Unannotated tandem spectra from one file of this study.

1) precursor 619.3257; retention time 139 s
Dominant (above 50% of base peak): [619.3257]

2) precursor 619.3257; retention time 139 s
Dominant (above 50% of base peak): [120.0812]
Intermediate (15-50%): [127.0870 155.0819 169.1340]
Minor (below 15%): [120.1066 132.0812 146.0969 174.1281 191.1183 231.1131]
